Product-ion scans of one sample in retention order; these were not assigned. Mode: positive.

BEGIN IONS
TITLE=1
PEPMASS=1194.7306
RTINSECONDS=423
289.1484 7
588.3276 3
902.4641 2
927.5372 3
937.0945 4
937.1270 2
937.6036 3
993.6523 4
994.1656 3
1014.5566 3
1050.1918 3
1050.6826 3
1087.3456 2
1087.6748 9
1120.3582 17
1120.6948 32
1123.7306 5
1124.2377 3
1139.7043 4
1173.2288 3
1173.2626 4
1173.7546 6
1177.7133 7
1178.0204 4
1183.3845 56
1183.7181 100
1184.0593 10
1189.0436 5
1189.3899 13
END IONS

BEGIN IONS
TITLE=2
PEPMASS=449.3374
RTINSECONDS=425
59.0623 69
140.1425 1
449.3382 100
END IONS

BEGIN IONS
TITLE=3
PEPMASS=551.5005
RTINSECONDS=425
57.0717 1
83.0889 1
95.0834 1
109.0961 1
239.2303 1
239.2444 2
252.2765 1
264.2706 11
270.2791 1
282.2801 5
464.4733 1
504.5043 4
516.5267 9
533.5500 2
533.5829 3
534.5160 29
549.8010 1
551.5031 100
END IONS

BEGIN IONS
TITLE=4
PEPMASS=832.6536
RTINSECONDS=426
184.0732 17
536.5315 2
633.5674 2
649.5211 3
773.4939 3
774.5984 100
832.6562 33
END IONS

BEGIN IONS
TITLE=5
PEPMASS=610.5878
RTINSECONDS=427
59.0633 20
252.2688 2
264.2675 11
282.2808 2
328.3146 1
516.5261 1
534.5244 5
552.5391 1
562.5401 1
562.5615 1
574.5562 8
575.4905 1
592.5622 29
608.6481 1
610.5866 100
END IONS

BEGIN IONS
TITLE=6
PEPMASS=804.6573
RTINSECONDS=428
184.0723 12
414.4006 2
619.5675 3
702.5474 2
703.5499 5
746.6054 100
804.6529 25
END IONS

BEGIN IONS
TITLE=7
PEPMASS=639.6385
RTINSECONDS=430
88.1122 22
91.0544 1
264.2646 2
264.2855 1
283.2753 1
284.2603 1
284.2676 3
311.2964 4
312.2996 3
312.3208 2
534.4970 4
534.5235 16
552.5321 10
621.5999 16
622.4075 13
639.6318 100
END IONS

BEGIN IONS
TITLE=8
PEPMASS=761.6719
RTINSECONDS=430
124.9999 3
184.0728 100
185.0760 30
186.0771 10
743.6362 5
759.1988 2
END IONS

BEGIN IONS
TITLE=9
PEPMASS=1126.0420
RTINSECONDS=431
311.2491 4
313.2781 3
339.2809 18
364.2463 4
364.2645 2
390.2726 8
398.3948 4
574.5186 100
702.5356 81
772.6221 15
800.6423 6
1126.0332 51
END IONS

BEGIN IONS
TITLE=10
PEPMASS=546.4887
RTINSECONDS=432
338.3799 33
380.3824 13
390.4070 3
528.4744 79
529.3688 7
546.4901 100
END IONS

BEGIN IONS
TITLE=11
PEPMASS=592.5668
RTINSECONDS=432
149.1364 1
236.2382 1
252.2679 9
264.2669 42
282.2766 5
328.3283 2
562.5524 8
574.5546 23
590.6729 1
592.5656 100
END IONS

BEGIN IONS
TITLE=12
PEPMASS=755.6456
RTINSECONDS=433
252.2673 5
253.2712 3
264.2675 39
265.2713 24
282.2820 2
328.3199 3
329.3222 2
362.2850 3
363.2777 2
364.2884 2
563.5604 10
574.5555 17
575.5589 100
576.5817 3
577.5721 14
592.5612 4
593.5682 36
613.5544 6
614.5582 53
753.1962 3
END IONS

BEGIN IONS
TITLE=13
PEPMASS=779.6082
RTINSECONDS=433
292.2991 2
389.3048 68
390.3053 100
391.2803 30
464.3143 2
512.3159 4
513.3187 6
637.5526 6
638.5572 90
761.5630 5
END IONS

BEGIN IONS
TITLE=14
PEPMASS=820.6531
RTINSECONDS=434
184.0734 14
635.5879 3
679.5626 13
762.5992 100
END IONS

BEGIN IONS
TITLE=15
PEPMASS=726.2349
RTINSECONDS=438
121.1082 9
265.2491 6
337.2773 29
339.2878 100
363.2854 12
388.2701 47
413.2494 8
585.5045 29
585.5383 5
628.5466 7
683.5179 3
END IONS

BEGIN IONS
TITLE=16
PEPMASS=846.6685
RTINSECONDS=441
184.0740 11
661.6052 3
788.6169 100
846.6636 28
END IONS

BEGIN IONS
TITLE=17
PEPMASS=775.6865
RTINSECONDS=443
184.0736 6
284.2951 2
577.5730 5
594.5822 14
595.5865 64
612.5935 20
613.5964 100
END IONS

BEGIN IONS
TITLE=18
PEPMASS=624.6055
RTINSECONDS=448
59.0639 10
250.2565 5
252.2683 5
264.2693 23
278.2821 1
282.2801 4
353.2727 1
548.5320 3
548.5581 2
566.5406 1
576.5715 6
576.5929 1
588.5695 24
604.6132 2
606.5807 60
607.3887 2
624.6027 100
END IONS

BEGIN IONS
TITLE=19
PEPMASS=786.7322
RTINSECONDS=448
184.0729 16
250.2522 4
264.2681 12
396.4555 4
576.5709 6
588.5711 36
590.5880 4
606.5817 40
624.5925 4
768.6332 100
END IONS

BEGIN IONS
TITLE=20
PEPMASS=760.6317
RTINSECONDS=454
124.9989 2
184.0734 100
185.0760 2
313.2736 11
339.2881 9
563.5399 33
578.5859 4
579.5912 8
580.5922 23
581.5494 24
596.5968 5
597.6014 13
598.6028 38
619.5659 20
758.1523 3
END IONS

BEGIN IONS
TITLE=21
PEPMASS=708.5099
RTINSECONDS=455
439.2055 3
495.2663 15
551.3269 20
607.3903 29
663.4528 61
708.5101 100
END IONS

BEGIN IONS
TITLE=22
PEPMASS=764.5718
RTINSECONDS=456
102.1291 33
184.0727 2
495.2670 11
551.3304 18
607.3926 28
663.4539 96
764.5701 100
END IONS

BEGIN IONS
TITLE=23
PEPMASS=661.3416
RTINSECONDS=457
119.0828 2
121.1045 3
131.0896 2
135.1164 2
185.1409 2
187.1480 2
199.1555 2
203.1795 11
204.1833 3
259.2354 2
265.2533 4
266.2552 5
269.2304 14
270.2308 12
287.2385 21
288.2423 29
313.2725 2
314.2819 2
339.2883 100
340.2934 90
361.2702 15
362.2765 22
607.3793 2
625.5301 4
626.4673 3
626.5217 48
644.5320 82
END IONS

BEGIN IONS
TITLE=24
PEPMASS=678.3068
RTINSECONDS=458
291.2286 11
563.5198 10
580.5325 48
580.5654 5
605.3582 5
648.6407 21
661.4514 51
661.4738 5
663.4474 100
END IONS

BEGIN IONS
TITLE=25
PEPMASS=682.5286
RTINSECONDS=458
440.2080 5
441.2119 4
495.2664 4
496.2707 14
497.2733 16
551.3283 2
552.3333 15
553.3356 25
608.3954 14
609.3980 45
664.4571 8
665.4592 100
END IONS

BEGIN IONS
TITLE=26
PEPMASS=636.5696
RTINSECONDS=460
263.2371 3
337.2743 61
339.2903 64
601.5191 100
619.5240 32
END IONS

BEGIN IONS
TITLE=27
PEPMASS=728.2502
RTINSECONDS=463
135.1145 2
292.2967 3
305.2915 3
337.2802 4
339.2892 100
390.2798 53
419.2518 2
462.3059 7
587.5462 36
687.4448 13
710.5408 3
710.5724 8
END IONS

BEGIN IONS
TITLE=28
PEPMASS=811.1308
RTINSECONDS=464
184.0729 17
252.2682 3
253.2747 3
264.2677 25
265.2715 20
266.2743 9
282.2802 3
300.2934 2
590.6002 4
602.5858 10
618.5950 4
620.5888 3
627.5818 12
628.5938 10
629.6063 15
630.6114 100
631.6200 23
632.6257 9
647.6310 3
648.6288 71
649.6258 28
649.6666 3
751.5577 6
751.5823 14
752.5907 3
782.6520 4
793.6713 3
END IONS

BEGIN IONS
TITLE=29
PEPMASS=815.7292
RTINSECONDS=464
125.0002 4
184.0735 100
185.0767 45
186.0783 18
797.6818 13
813.0850 6
END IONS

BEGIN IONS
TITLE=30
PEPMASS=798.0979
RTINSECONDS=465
184.0722 5
250.2413 2
251.2481 4
262.2527 13
263.2555 10
264.2616 2
598.5847 7
599.5920 9
600.5920 8
601.6115 2
616.6004 4
617.6078 46
618.5937 4
618.6168 13
620.5988 2
636.6086 3
636.6359 7
641.5674 4
657.5792 40
738.5219 2
779.6559 100
780.6702 33
798.0997 12
END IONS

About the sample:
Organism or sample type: Mus musculus
Treatment: high-fat diet, diet reversed to control
Time: 24 weeks of age
Strain: C57BL/6
Material: sciatic nerve
Dataset: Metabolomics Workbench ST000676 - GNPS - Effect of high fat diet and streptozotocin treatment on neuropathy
